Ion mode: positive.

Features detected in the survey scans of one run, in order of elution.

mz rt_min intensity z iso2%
141.985 13.20 2.9e1 - -
145.953 13.21 2.1e1 - -
109.518 13.22 6.1e0 - -
570.458 13.23 8.1e0 - -
141.960 13.23 3.6e1 - -
243.884 13.23 2.9e1 - -
158.965 13.24 3.4e1 - -
113.966 13.24 2.2e1 - -
101.071 13.24 1.5e1 - -
338.274 13.24 1.2e1 - -
114.013 13.26 1.1e1 - -
144.986 13.27 1.7e1 - -
130.962 13.27 8.1e0 - -
112.087 13.27 5.1e0 - -
100.014 13.28 1.7e1 - -
385.294 13.28 1.2e1 - -
154.968 13.28 1.1e1 - -
363.314 13.28 9.9e0 - -
101.011 13.29 1.1e1 - -
531.388 13.29 1.0e1 - -
100.960 13.29 8.1e0 - -
532.383 13.29 5.1e0 - -
146.979 13.29 5.1e0 - -
140.996 13.31 3.5e1 - -
284.908 13.32 1.5e1 - -
313.903 13.32 1.2e1 - -
178.993 13.34 8.1e0 - -
182.966 13.34 2.8e1 - -
165.991 13.34 2.1e1 - -
153.983 13.34 6.1e0 - -
108.962 13.34 5.1e0 - -
100.013 13.35 2.0e1 - -
130.966 13.35 9.6e0 - -
117.961 13.36 1.4e1 - -
114.013 13.36 1.0e1 - -
417.229 13.36 9.1e0 - -
101.011 13.36 5.1e0 - -
366.373 13.37 3.3e1 - -
109.518 13.37 5.1e0 - -
125.976 13.38 1.1e1 - -
102.128 13.38 8.1e0 - -
140.997 13.40 3.7e1 - -
157.998 13.41 1.2e1 - -
509.383 13.41 6.1e0 - -
137.966 13.43 1.3e1 - -
195.993 13.44 6.1e0 - -
141.955 13.45 2.2e1 - -
145.953 13.45 2.2e1 - -
487.368 13.45 1.6e1 - -
117.966 13.45 1.5e1 - -
128.952 13.45 1.4e1 - -
130.964 13.45 7.7e0 - -
141.985 13.46 3.7e1 - -
101.070 13.46 1.7e1 - -
401.285 13.47 6.1e0 - -
143.961 13.48 4.9e1 - -
112.955 13.48 5.1e0 - -
878.622 13.49 6.4e0 - -
186.978 13.50 3.4e1 - -
113.963 13.50 2.1e1 - -
466.414 13.50 8.1e0 - -
110.518 13.50 5.1e0 - -
182.963 13.52 2.6e1 - -
473.260 13.52 1.9e1 - -
366.375 13.54 2.3e1 - -
165.989 13.55 2.0e1 - -
153.960 13.55 8.1e0 - -
141.959 13.55 3.7e1 - -
125.970 13.55 1.4e1 - -
482.384 13.55 1.2e1 - -
137.966 13.55 1.0e1 - -
491.271 13.56 2.5e1 1 -
300.984 13.56 1.3e1 - -
114.015 13.56 1.2e1 - -
541.175 13.58 3.6e1 - -
290.610 13.58 3.0e1 - -
965.529 13.59 2.5e1 - -
271.097 13.59 2.0e1 - -
313.260 13.59 1.4e1 - -
302.975 13.60 3.7e1 - -
580.218 13.60 1.6e1 - -
149.026 13.60 6.1e0 - -
536.187 13.61 2.3e1 - -
111.122 13.61 8.1e0 - -
270.094 13.61 4.8e1 - -
141.984 13.61 3.8e1 - -
302.981 13.61 3.5e1 - -
243.886 13.61 2.9e1 - -
102.092 13.61 6.1e0 - -
144.984 13.62 1.4e1 - -
291.108 13.63 1.0e1 - -
341.354 13.64 1.0e1 - -
223.988 13.65 2.2e1 - -
112.092 13.65 5.7e0 - -
178.986 13.66 7.1e0 - -
101.072 13.66 2.3e1 - -
506.258 13.66 1.6e1 - -
110.018 13.67 2.6e1 - -
417.253 13.67 1.1e1 - -
144.980 13.68 1.2e1 - -
154.966 13.68 1.2e1 - -
142.997 13.69 1.4e1 - -
101.513 13.69 1.2e1 - -
243.883 13.70 4.2e1 - -
102.126 13.70 6.1e0 - -
186.983 13.71 3.4e1 - -
165.983 13.71 1.5e1 - -
102.505 13.71 7.1e0 - -
111.930 13.71 6.1e0 - -
182.967 13.72 3.8e1 - -
878.628 13.72 1.3e1 - -
101.009 13.73 1.2e1 - -
835.625 13.73 1.0e1 - -
883.598 13.73 8.4e0 - -
112.090 13.73 8.1e0 - -
378.358 13.73 5.1e0 - -
834.607 13.74 1.5e1 - -
182.193 13.74 1.1e1 - -
140.997 13.75 3.4e1 - -
141.958 13.75 2.3e1 - -
125.968 13.75 1.2e1 - -
128.952 13.75 9.4e0 - -
145.955 13.76 2.5e1 - -
614.485 13.76 1.1e1 - -
364.340 13.76 6.5e0 - -
112.517 13.77 3.5e1 - -
377.321 13.77 1.2e1 - -
140.467 13.77 4.1e0 - -
141.989 13.78 3.2e1 - -
336.323 13.78 2.4e1 - -
158.964 13.79 2.7e1 - -
525.382 13.79 1.2e1 - -
496.404 13.79 7.1e0 - -
113.960 13.80 1.5e1 - -
114.013 13.80 7.1e0 - -
158.001 13.80 5.1e0 - -
137.961 13.81 1.3e1 - -
584.478 13.81 7.1e0 - -
145.958 13.82 2.1e1 - -
243.886 13.83 4.8e1 - -
125.970 13.83 9.9e0 - -
101.509 13.83 1.2e1 - -
774.573 13.83 9.1e0 - -
496.404 13.83 7.1e0 - -
101.071 13.84 1.8e1 - -
117.961 13.85 1.4e1 - -
552.534 13.85 6.1e0 - -
385.292 13.86 1.1e1 - -
540.447 13.86 7.1e0 - -
628.481 13.87 6.1e0 - -
158.970 13.88 2.4e1 - -
424.360 13.88 1.1e1 - -
795.561 13.88 8.1e0 - -
245.878 13.90 1.8e1 - -
399.307 13.90 1.1e1 - -
243.883 13.91 4.4e1 - -
112.519 13.91 3.2e1 - -
424.370 13.91 1.3e1 - -
113.016 13.92 4.1e1 - -
115.968 13.92 2.7e1 - -
112.517 13.93 3.5e1 - -
113.969 13.93 1.4e1 - -
337.271 13.94 1.8e1 - -
100.014 13.94 1.5e1 - -
182.196 13.94 8.1e0 - -
101.505 13.94 1.2e1 - -
138.976 13.94 1.1e1 - -
128.954 13.94 8.1e0 - -
153.952 13.94 5.1e0 - -
646.612 13.94 5.1e0 - -
112.965 13.95 8.7e0 - -
145.955 13.97 2.2e1 - -
144.987 13.97 1.3e1 - -
146.979 13.97 7.1e0 - -
188.977 13.97 6.9e0 - -
158.968 13.98 2.0e1 - -
140.995 13.99 4.9e1 - -
224.984 13.99 8.1e0 - -
141.985 13.99 4.3e1 - -
552.535 13.99 7.1e0 - -
124.963 13.99 6.1e0 - -
245.885 14.00 2.2e1 - -
100.009 14.01 2.1e1 - -
614.469 14.01 1.0e1 - -
165.987 14.03 2.2e1 - -
839.564 14.04 1.4e1 - -
156.989 14.04 1.2e1 - -
526.429 14.04 9.4e0 - -
244.883 14.05 1.1e1 - -
578.571 14.05 8.1e0 - -
115.964 14.05 2.8e1 - -
125.978 14.05 6.8e0 - -
840.582 14.05 6.1e0 - -
341.350 14.05 6.1e0 - -
141.981 14.07 3.9e1 - -
109.521 14.07 7.9e0 - -
186.979 14.09 3.7e1 - -
158.966 14.09 2.3e1 - -
486.108 14.09 1.6e1 - -
137.961 14.09 1.0e1 - -
